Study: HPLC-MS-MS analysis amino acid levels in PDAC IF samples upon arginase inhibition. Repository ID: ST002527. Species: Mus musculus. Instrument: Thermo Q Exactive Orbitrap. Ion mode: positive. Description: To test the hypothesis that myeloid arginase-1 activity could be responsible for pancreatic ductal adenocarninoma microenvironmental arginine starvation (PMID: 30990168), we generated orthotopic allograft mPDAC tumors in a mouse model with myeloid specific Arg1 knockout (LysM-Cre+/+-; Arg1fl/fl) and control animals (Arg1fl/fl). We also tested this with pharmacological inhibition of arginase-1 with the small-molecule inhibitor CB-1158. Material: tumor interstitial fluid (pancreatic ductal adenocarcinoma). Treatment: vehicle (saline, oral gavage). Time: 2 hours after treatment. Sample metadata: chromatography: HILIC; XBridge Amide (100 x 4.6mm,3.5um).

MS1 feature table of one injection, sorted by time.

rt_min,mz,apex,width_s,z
5.35,330.336,2.0e5,10,-
5.35,313.321,1.9e5,6,-
5.35,490.322,1.9e5,6,-
5.35,446.294,1.8e5,7,-
5.35,314.217,1.6e5,6,-
5.35,156.138,1.5e5,11,-
5.35,193.156,1.3e5,9,-
5.35,298.274,1.0e5,7,-
5.35,348.325,1.0e5,6,-
5.35,467.224,8.1e4,8,-
5.35,423.197,7.7e4,9,-
5.35,250.201,7.5e4,6,-
5.35,97.040,6.6e4,14,-
5.35,415.277,6.6e4,7,-
5.35,438.341,6.1e4,6,-
5.35,328.320,5.8e4,14,-
5.35,66.143,5.6e4,6,-
5.35,143.118,5.0e4,19,-
5.35,379.173,4.6e4,6,-
5.37,228.268,7.4e5,6,1
5.37,456.404,6.2e5,7,1
5.37,217.056,5.1e5,9,-
5.37,162.055,4.6e5,6,-
5.37,214.253,4.2e5,6,-
5.37,298.346,4.0e5,6,1
5.37,454.389,3.8e5,7,1
5.37,231.072,3.7e5,10,-
5.37,270.315,3.4e5,6,-
5.37,452.373,3.0e5,9,1
5.37,450.358,2.6e5,7,1
5.37,402.358,2.5e5,6,-
5.37,242.284,2.2e5,7,-
5.37,314.341,2.2e5,7,-
5.37,286.310,2.0e5,7,-
5.37,368.424,1.6e5,6,-
5.37,400.377,1.6e5,7,-
5.37,430.390,1.5e5,7,-
5.37,318.279,1.4e5,7,-
5.37,312.362,1.4e5,6,-
5.37,484.435,1.4e5,7,-
